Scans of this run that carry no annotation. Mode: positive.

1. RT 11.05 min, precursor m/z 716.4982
424.2760:6 438.2896:6 453.2938:6 467.3111:7 482.3169:7 667.7858:8 668.1204:7 679.4616:7 709.4752:6 716.4889:999

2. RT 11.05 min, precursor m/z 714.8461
409.2701:538 447.2934:635 453.2932:628 482.3188:656 667.4542:797 667.7932:999 668.1298:647 679.4583:513 711.4805:455 711.8199:561

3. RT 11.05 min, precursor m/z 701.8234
117.0954:15 175.1362:18 389.2527:14 682.1334:46 682.2028:14 682.4666:48 682.8005:30 699.2294:19 699.4717:15 701.8134:999

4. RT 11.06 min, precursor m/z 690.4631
667.4558:821 667.7902:999 668.1248:678 668.4592:309 668.7938:136 686.8011:228 687.1383:460 687.4729:338 687.8041:168 688.1428:89

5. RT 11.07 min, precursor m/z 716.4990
424.2758:742 438.2843:631 447.2887:678 453.2928:915 467.3110:711 482.3145:999 505.3335:698 511.3359:677 667.7853:870 679.4570:759

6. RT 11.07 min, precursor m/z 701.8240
117.0951:811 389.2494:531 431.2810:587 505.3324:469 679.4621:451 682.1342:877 682.4592:999 682.8021:536 699.2261:620 699.4729:436

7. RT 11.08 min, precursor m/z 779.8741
157.1244:448 667.4549:886 667.7951:896 701.8019:443 716.1575:783 716.4857:999 716.8265:716 717.1537:527 731.1555:644 731.4896:568

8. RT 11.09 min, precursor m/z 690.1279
667.4549:414 667.7897:605 668.1227:379 668.4542:192 686.4656:188 686.8005:782 687.1361:999 687.4690:632 687.8027:312 688.1400:99

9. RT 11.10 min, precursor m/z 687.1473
117.0949:55 467.3060:62 563.3748:67 667.4543:878 667.7891:999 668.1239:539 668.4602:255 668.7885:87 679.4579:63 683.4700:72

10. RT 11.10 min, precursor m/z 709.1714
380.2459:409 424.2716:563 438.2874:450 482.3145:581 667.4539:563 667.7888:439 686.7985:999 687.1346:792 687.4703:539 707.4619:883

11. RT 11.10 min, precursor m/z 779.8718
667.7869:9 668.1251:8 701.4765:10 701.8135:13 702.1406:8 716.1456:11 716.4827:18 731.1658:13 765.1830:13 779.8609:999

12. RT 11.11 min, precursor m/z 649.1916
108.0914:999 117.0954:960 389.2480:500 447.2904:471 505.3353:403 511.3319:539 512.3373:424 563.3690:396 645.6678:400 647.4339:763

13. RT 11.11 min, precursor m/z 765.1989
99.0831:346 460.2943:393 667.4501:362 701.4841:635 701.8095:360 702.1511:401 716.1545:999 716.4834:691 716.8240:888 746.1810:350

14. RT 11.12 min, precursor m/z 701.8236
389.2519:678 433.2779:744 438.2881:888 447.2919:691 460.2996:999 467.3079:787 491.3186:676 505.3346:778 563.3742:697 665.4453:722

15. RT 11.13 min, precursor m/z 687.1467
409.2686:238 438.2884:281 447.2937:252 467.3090:228 505.3328:216 667.4495:876 667.7873:999 668.1238:676 668.4595:243 679.4600:266

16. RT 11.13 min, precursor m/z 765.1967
439.2818:456 446.2830:460 468.2985:519 497.3159:580 526.3428:523 701.4703:490 701.8087:658 716.1556:670 716.4894:999 716.8169:491

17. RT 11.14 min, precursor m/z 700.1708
431.2819:458 433.2761:432 438.2877:415 460.3028:400 489.3214:417 505.3322:414 696.7091:987 696.9625:999 697.2103:642 697.4680:504

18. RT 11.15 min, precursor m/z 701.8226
409.2668:784 431.2826:939 438.2886:821 447.2913:999 460.2996:766 467.3112:842 489.3228:713 496.3298:730 665.4428:780 679.4536:756

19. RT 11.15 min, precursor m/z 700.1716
409.2670:244 431.2805:287 447.2907:261 460.3010:254 467.3093:341 679.4599:233 696.7102:759 696.9617:999 697.2081:426 697.4642:440

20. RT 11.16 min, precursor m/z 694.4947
375.2339:583 402.2598:772 409.2683:595 431.2792:645 433.2803:580 438.2897:782 447.2911:563 460.3014:999 467.3088:666 489.3215:631

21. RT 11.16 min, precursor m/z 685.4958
409.2697:271 438.2906:263 447.2918:317 496.3299:257 563.3766:261 679.4582:278 682.1289:529 682.4603:999 682.7952:427 683.1301:276

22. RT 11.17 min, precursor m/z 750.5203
117.0953:283 417.2627:221 447.2905:227 475.3032:236 686.7969:257 687.1434:342 701.4824:592 701.8136:999 702.1447:527 730.8296:278

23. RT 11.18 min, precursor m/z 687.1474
409.2670:835 438.2870:928 447.2915:999 467.3091:910 496.3293:730 505.3337:721 563.3765:775 621.4171:699 679.4589:845 685.4524:843

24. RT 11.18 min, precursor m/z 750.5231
388.2431:451 424.2725:461 446.2908:562 504.3298:481 686.7958:543 687.1379:690 701.4793:999 701.8083:936 702.1492:836 737.4979:467

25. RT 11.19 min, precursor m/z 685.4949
380.2455:466 389.2516:451 409.2675:564 438.2875:564 447.2928:494 621.4171:434 679.4570:525 682.1274:594 682.4597:999 682.7975:539

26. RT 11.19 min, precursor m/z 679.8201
117.0946:437 380.2459:582 389.2505:586 409.2664:999 438.2878:993 447.2926:797 467.3084:890 467.8098:455 496.3290:914 525.3496:539

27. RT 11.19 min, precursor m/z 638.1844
162.9989:978 176.0707:864 446.2822:822 635.0790:999

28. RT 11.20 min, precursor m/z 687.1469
389.2520:575 409.2672:663 438.2887:655 447.2928:824 467.3102:785 505.3330:519 563.3769:524 621.4169:552 679.4594:735 685.4543:999

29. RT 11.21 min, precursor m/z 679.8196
380.2462:580 389.2528:485 409.2676:936 438.2892:976 438.7886:549 447.2921:692 467.3098:999 467.8107:410 496.3300:772 525.3497:432

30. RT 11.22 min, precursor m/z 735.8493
132.1056:235 438.2885:235 686.8043:681 687.1357:999 687.4757:541 687.8079:265 716.1514:436 716.4841:529 716.8163:392 717.1536:275

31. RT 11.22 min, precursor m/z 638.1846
157.1318:568 158.9662:683 175.1347:668 216.9256:999 431.2794:632 451.2542:668 636.3641:632

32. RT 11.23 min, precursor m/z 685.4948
389.2508:864 409.2679:820 438.2890:918 447.2913:871 467.3090:952 496.3324:663 505.3327:850 563.3743:609 621.4170:711 679.4561:999

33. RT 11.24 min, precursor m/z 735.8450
117.0934:189 438.2881:173 453.2864:232 686.8021:538 687.1378:999 687.4689:485 687.8008:242 709.4722:181 716.1480:243 716.4860:320

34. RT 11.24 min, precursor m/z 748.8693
409.2659:584 447.2928:584 504.3290:627 562.3682:656 686.7966:988 687.1421:821 701.4820:816 701.8094:715 745.5013:999 745.8318:738

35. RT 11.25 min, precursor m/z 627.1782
158.9654:496 226.9517:999 374.2285:633 505.3160:496 624.9595:744

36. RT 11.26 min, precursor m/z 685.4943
389.2513:789 409.2667:637 438.2896:999 447.2932:919 467.3097:897 496.3286:692 505.3351:776 563.3749:745 621.4152:768 679.4589:954

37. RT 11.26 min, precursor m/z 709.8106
686.8017:775 687.1364:999 687.4714:708 687.8073:351 688.1396:117 706.1460:54 706.4802:60 707.4702:69 707.7139:84 707.9699:75

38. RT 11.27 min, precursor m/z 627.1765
158.9693:29 226.9563:22 409.2705:22 410.2493:25 623.7576:23 624.4290:22 627.1676:999

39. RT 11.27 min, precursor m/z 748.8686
117.0962:497 475.3080:419 504.3298:541 533.3497:420 679.4583:417 686.8004:572 687.1366:999 745.1741:561 745.4992:953 745.8362:766

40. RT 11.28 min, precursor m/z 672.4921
87.0503:356 108.0895:999 117.0946:498 137.1100:458 166.1312:400 175.1355:378 233.1767:367 447.2933:434 505.3337:596 621.4259:472

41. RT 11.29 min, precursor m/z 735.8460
117.0951:7 424.2741:7 453.2875:8 482.3136:7 511.3349:10 686.8032:16 687.1405:21 687.4724:20 687.8065:7 735.8351:999

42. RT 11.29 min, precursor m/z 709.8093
686.8026:860 687.1365:999 687.4721:752 687.8058:340 688.1367:105 706.1495:113 706.4840:142 706.8167:123 707.4708:64 707.7190:78

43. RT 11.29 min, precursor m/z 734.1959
409.2683:267 424.2767:230 438.2861:251 482.3169:311 686.8050:999 687.1366:958 687.4684:629 730.8293:254 731.1613:290 731.4941:283

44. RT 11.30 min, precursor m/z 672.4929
108.0903:999 115.0796:460 117.0943:405 137.1104:499 157.1263:324 166.1308:458 175.1359:488 447.2990:455 505.3340:474 670.9453:316

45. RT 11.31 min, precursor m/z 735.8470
117.0941:355 395.2507:350 409.2692:372 424.2704:388 453.2937:329 482.3160:412 686.8052:552 687.1393:999 687.4703:681 733.4938:471

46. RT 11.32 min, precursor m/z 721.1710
132.1046:25 701.4766:67 701.8122:43 702.1458:34 702.4856:24 718.4711:19 718.7183:19 718.9758:21 719.2288:14 721.1606:999

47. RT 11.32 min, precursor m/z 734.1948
409.2695:489 447.2934:329 453.2949:368 467.3110:333 511.3362:339 540.3547:340 686.8006:986 687.1354:999 687.4744:653 687.8038:393

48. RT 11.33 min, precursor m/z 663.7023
233.1785:346 446.2782:259 519.3397:388 555.3810:259 591.3844:343 649.4332:262 660.1855:999 660.4393:873 660.6837:375 661.4339:569

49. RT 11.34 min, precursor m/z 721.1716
409.2709:645 460.3020:694 489.3241:735 621.4141:617 679.4568:606 701.4802:999 701.8138:965 702.1442:847 718.7295:848 718.9741:979

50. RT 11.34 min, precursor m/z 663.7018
117.0940:390 173.1033:358 475.3087:609 533.3414:418 548.3600:390 649.4240:374 660.1884:999 660.4327:840 660.6945:458 661.4547:534

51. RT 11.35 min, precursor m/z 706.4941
380.2489:23 447.2878:27 467.3102:23 686.8025:688 687.1367:751 687.4711:409 687.8032:219 688.1418:59 702.8133:43 706.4841:999

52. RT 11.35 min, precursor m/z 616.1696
216.9269:38 616.1609:999

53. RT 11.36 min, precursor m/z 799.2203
686.8004:29 687.1311:23 687.4637:18 687.8157:15 720.8214:13 721.1555:15 735.5074:13 735.8417:27 750.5192:18 799.2087:999

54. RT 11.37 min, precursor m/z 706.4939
409.2696:18 447.2909:16 496.3327:15 686.8038:297 687.1359:339 687.4727:187 687.8026:87 688.1408:21 702.8145:23 706.4841:999

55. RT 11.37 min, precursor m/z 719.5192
175.1379:647 431.2791:720 438.2859:604 460.3021:817 467.3147:556 489.3245:556 496.3333:600 679.4646:584 716.1509:740 716.4799:999

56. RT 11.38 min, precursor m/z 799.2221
686.8055:650 687.1330:462 687.4672:598 720.8132:452 721.1618:714 721.4870:552 735.5119:497 735.8289:748 736.1727:999 750.5111:447

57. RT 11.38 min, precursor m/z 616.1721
80.9540:999

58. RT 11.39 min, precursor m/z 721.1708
117.0951:8 402.2591:6 409.2693:7 431.2847:6 438.2859:12 447.2944:6 460.2992:6 489.3223:8 518.3441:7 721.1603:999

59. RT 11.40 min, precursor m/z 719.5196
117.0948:892 380.2487:819 438.2917:816 447.2956:768 489.3262:785 496.3310:722 518.3492:751 679.4599:734 716.1512:999 716.4839:788

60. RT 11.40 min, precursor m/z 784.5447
555.3646:321 686.8049:450 706.1489:332 706.4883:410 720.8290:518 721.1577:533 721.4927:456 735.4994:972 735.8370:999 736.1686:500

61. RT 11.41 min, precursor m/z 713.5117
431.2831:285 460.2999:286 467.3100:288 687.1364:953 687.4695:999 687.8013:393 710.9714:381 711.2229:781 711.4750:703 711.7253:308

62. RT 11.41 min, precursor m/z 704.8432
380.2467:225 409.2669:233 467.3077:205 679.4575:229 686.8017:572 687.1350:460 701.4800:763 701.8132:999 702.1457:580 702.4799:277

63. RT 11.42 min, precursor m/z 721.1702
402.2602:6 409.2674:9 431.2795:9 447.2897:7 460.3021:7 467.3093:8 489.3213:8 496.3307:7 679.4598:7 721.1598:999

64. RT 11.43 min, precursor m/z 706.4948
409.2710:15 438.2889:14 447.2952:14 467.3100:13 505.3332:11 679.4594:10 686.8019:27 687.1377:26 687.4711:17 706.4844:999

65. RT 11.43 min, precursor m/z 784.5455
439.2784:438 687.1373:544 706.1580:828 706.4781:759 706.8176:552 720.8295:655 721.1576:871 721.5027:611 735.8375:848 736.1716:999

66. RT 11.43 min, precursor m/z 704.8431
438.2878:447 467.3115:395 505.3340:343 679.4617:350 686.7972:578 687.1371:493 701.4759:766 701.8106:999 702.1423:682 702.4793:356

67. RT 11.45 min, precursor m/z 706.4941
380.2477:10 389.2516:8 409.2696:10 438.2903:12 447.2946:11 467.3096:13 496.3307:12 686.8040:11 687.1379:10 706.4844:999

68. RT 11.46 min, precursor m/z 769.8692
438.2906:14 467.3097:14 706.1468:22 706.4839:20 706.8213:19 720.8247:34 721.1599:41 721.5031:23 721.8298:15 769.8579:999

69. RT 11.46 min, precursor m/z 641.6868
497.8326:14 637.9296:14 638.4390:27 641.6788:999

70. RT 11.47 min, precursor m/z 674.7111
117.0950:962 157.1241:705 389.2419:742 438.7906:698 447.2888:999 467.3096:742 496.3309:742 525.3553:859 671.1952:683 671.7896:735

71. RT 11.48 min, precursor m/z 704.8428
389.2520:655 409.2692:719 438.2902:948 447.2939:971 467.3082:840 496.3300:999 505.3336:692 525.3506:624 679.4642:790 701.8146:766

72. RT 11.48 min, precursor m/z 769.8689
446.2858:10 475.3080:8 706.1501:15 706.4843:18 706.8213:10 720.8251:17 721.1639:23 721.4932:15 721.8172:11 769.8584:999

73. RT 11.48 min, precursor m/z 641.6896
511.3406:642 518.3376:730 519.8409:584 540.3673:999 548.8616:766 584.3746:686 638.4241:955 639.4016:627

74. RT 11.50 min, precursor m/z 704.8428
389.2521:598 409.2683:844 438.2888:845 447.2961:741 467.3087:999 496.3311:605 496.8301:511 563.3764:562 621.4191:627 679.4619:660

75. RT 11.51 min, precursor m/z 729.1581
706.1514:884 706.4853:999 706.8193:704 707.1528:332 707.4883:131 707.8225:36 711.2277:29 725.4971:29 726.1574:29 726.4919:34

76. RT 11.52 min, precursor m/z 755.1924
409.2672:16 438.2925:17 706.1498:82 706.4844:112 706.8220:112 707.1504:34 735.4962:26 735.8396:38 736.1754:23 755.1834:999

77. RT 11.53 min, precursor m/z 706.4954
389.2504:7 409.2685:10 438.2906:10 447.2942:10 467.3115:9 496.3309:10 525.3538:8 621.4176:8 679.4609:10 706.4855:999

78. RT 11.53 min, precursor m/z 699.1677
380.2490:653 389.2520:543 409.2699:989 438.2898:999 438.7906:450 447.2941:628 467.3122:922 467.8147:447 496.3312:717 525.3517:625

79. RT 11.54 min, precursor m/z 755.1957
438.2886:130 467.3065:143 540.3565:140 679.4639:130 706.1533:683 706.4873:999 706.8222:587 707.1530:330 707.4919:130 735.4971:142

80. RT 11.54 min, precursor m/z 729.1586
706.1515:939 706.4865:999 706.8194:728 707.1563:347 707.4918:130 707.8233:34 725.4985:62 725.8317:66 726.1634:46 726.4986:32

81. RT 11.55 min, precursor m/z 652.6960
216.9258:442 226.9505:407 447.2908:507 505.3328:452 525.3474:999 527.3250:442 554.3707:452 649.4493:743 650.4166:662

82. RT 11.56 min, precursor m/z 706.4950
389.2515:7 409.2692:9 438.2897:12 447.2928:8 467.3102:9 496.3289:8 505.3345:6 525.3505:6 679.4604:9 706.4855:999

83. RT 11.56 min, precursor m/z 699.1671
380.2483:547 389.2500:495 409.2692:968 438.2904:999 447.2951:574 467.3118:753 467.8131:364 496.3311:656 525.3524:560 554.3732:431

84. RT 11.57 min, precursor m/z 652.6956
380.2479:685 409.2679:647 467.3201:666 625.3822:622 648.7083:534 649.4360:999 650.4397:629

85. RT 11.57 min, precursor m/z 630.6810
158.9669:31 627.9266:36 628.7654:34 628.8903:24 629.1013:36 630.6721:999

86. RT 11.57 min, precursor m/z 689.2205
117.0958:72 175.1346:74 505.3258:47 563.3675:43 679.4527:46 685.7149:72 685.9636:101 686.8038:735 687.1395:999 687.4711:638

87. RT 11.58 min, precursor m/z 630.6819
90.9840:19 158.9689:19 380.2599:18 496.3321:20 629.1104:19 630.6732:999

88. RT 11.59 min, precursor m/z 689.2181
87.0489:35 108.0911:63 157.1257:42 175.1355:51 447.2932:34 685.7059:74 686.8030:361 687.1395:431 687.4712:290 689.2106:999

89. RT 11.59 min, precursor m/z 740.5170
132.1050:48 525.3464:24 706.1509:23 720.8256:126 721.1616:150 721.4944:82 721.8302:32 722.2322:23 737.4927:28 740.5075:999

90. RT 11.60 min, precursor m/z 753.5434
157.1275:169 453.2947:229 511.3377:171 511.8407:180 706.1542:756 706.4848:999 706.8175:661 707.1499:325 709.4710:179 750.1802:224

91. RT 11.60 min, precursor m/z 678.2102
216.9267:18 329.2104:18 519.3329:18 547.3694:20 674.4504:23 674.7061:58 674.9449:55 675.2018:48 675.4527:31 678.2030:999

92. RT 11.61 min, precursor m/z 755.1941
409.2689:7 447.2941:8 467.3125:9 482.3174:8 511.3366:7 706.1500:19 706.4834:28 706.8193:23 707.1535:10 755.1844:999

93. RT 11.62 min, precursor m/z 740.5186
132.1051:29 389.2562:15 447.2946:16 720.8294:43 721.1567:44 721.4952:18 721.8307:19 737.2462:14 737.4994:22 740.5085:999

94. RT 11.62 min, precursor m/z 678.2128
176.0686:17 359.7376:16 439.2763:19 663.4399:16 663.9449:16 674.4735:17 674.7010:45 674.9510:41 675.2047:29 678.2034:999

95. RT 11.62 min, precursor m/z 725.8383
706.1501:949 706.4854:999 706.8190:670 707.1540:290 707.4882:74 722.1666:82 722.2321:74 722.4919:48 722.7316:36 725.8317:697

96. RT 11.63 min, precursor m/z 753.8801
409.2693:279 447.2914:297 482.3147:324 496.3346:260 540.3559:290 706.1490:999 706.4868:979 706.8198:732 707.1490:342 737.5001:228

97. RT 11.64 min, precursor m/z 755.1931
395.2508:8 409.2657:6 453.2984:9 482.3190:11 511.3377:7 706.1467:15 706.4850:27 706.8225:20 707.1569:8 755.1836:999

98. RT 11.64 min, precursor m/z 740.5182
402.2611:11 467.3137:12 496.3332:17 679.4579:12 720.8230:11 721.1599:22 721.8323:15 736.9867:18 737.5007:13 740.5079:999

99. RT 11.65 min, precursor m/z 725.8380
438.2938:27 706.1509:546 706.4850:667 706.8199:337 707.1530:162 707.4875:67 722.1634:36 722.2289:28 722.4910:54 725.8337:999

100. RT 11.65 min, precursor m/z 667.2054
226.9551:26 652.6850:31 663.4409:30 663.6882:91 663.7633:17 663.9403:110 664.1999:73 664.4355:36 664.6931:29 667.1965:999

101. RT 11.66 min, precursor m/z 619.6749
90.9820:896 163.0026:706 216.9263:732 617.4066:999

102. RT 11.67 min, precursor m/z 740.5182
117.0945:7 380.2489:9 431.2815:9 438.2899:13 489.3310:8 496.3283:8 736.9909:18 737.2359:10 737.4957:14 740.5087:999

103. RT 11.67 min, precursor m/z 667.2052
482.3191:19 613.4106:14 663.6960:51 663.7924:14 663.9446:53 664.1165:15 664.1857:23 664.4484:28 664.6949:15 667.1975:999

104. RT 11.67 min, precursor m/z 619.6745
158.9706:27 216.9250:22 617.4156:37 619.6671:999

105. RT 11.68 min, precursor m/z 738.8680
409.2666:226 438.2899:248 518.3478:225 735.5046:312 735.8390:233 736.1713:288 736.4907:637 736.7430:999 736.9915:653 737.2427:497

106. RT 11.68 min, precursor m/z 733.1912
402.2618:179 409.2650:138 431.2813:211 460.3016:181 467.8172:145 706.1511:210 706.4854:429 706.8179:999 707.1556:757 707.4937:465

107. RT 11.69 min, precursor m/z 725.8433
389.2494:10 409.2688:11 438.2902:19 467.3104:11 496.3310:12 706.1517:103 706.4860:106 706.8190:67 707.1527:27 725.8334:999

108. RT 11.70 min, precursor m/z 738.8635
402.2667:222 438.2886:223 467.3088:266 679.4593:219 735.4966:219 735.8401:283 736.4924:885 736.7419:999 736.9910:866 737.2419:561

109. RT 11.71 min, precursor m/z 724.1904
496.3345:160 706.1516:723 706.4875:532 706.8175:235 720.8245:617 721.1606:999 721.4923:814 721.8370:289 722.2307:164 722.4861:194

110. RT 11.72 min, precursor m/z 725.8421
409.2689:15 438.2939:15 447.2947:11 467.3077:14 525.3535:11 679.4597:10 706.1511:39 706.4867:41 706.8233:19 725.8340:999

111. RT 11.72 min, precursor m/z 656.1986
475.3093:15 641.6758:14 652.4382:25 652.6884:54 652.9359:45 653.1875:34 653.4306:29 656.1899:999

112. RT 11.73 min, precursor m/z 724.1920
409.2704:434 438.2908:521 496.3289:386 525.3507:413 706.1503:999 706.4838:538 720.8286:733 721.1614:881 721.4943:719 721.8270:366

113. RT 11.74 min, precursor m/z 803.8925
99.0856:15 725.8284:15 726.1678:24 726.5107:16 740.1759:23 740.5090:42 740.8441:18 754.8514:16 755.1886:29 803.8834:999

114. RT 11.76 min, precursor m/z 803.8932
497.3242:13 598.9055:15 725.5053:21 725.8369:36 726.1777:21 740.1709:16 740.5013:34 740.8412:13 755.5120:15 803.8832:999

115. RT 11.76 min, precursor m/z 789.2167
725.4957:31 725.8392:31 726.1630:20 726.4962:16 740.1792:32 740.5080:85 740.8411:58 741.1682:25 747.7483:13 789.2086:999

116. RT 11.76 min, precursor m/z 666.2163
158.9674:236 226.9546:742 579.3832:171 652.6941:154 663.2053:152 663.4194:362 663.4591:310 663.6808:158 664.4196:241 666.2087:999

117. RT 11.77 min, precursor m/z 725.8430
389.2527:9 409.2696:11 438.2887:12 467.3096:12 496.3316:14 505.3333:8 525.3511:10 621.4219:8 679.4617:10 725.8342:999

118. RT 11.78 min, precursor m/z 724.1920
389.2538:660 409.2711:965 438.2883:999 447.2964:555 467.3113:972 496.3324:722 496.8354:537 505.3359:590 525.8542:605 679.4601:853

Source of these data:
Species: Mus musculus
Mass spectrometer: impact
Study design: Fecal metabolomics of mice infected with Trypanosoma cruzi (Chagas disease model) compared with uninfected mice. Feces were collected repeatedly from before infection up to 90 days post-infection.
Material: feces
Time: day 90 post-infection
Infection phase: post
Extract: 50% methanol
Health: Chagas disease (infected)
Latitude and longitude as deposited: 32.84 N, 117.26 W
Method: LC-MS C18 positive ESI, maXis Impact
Treatment: Trypanosoma cruzi infection (CL+Luc)
Keywords: Chagas, fecal, Trypanosoma cruzi
Repository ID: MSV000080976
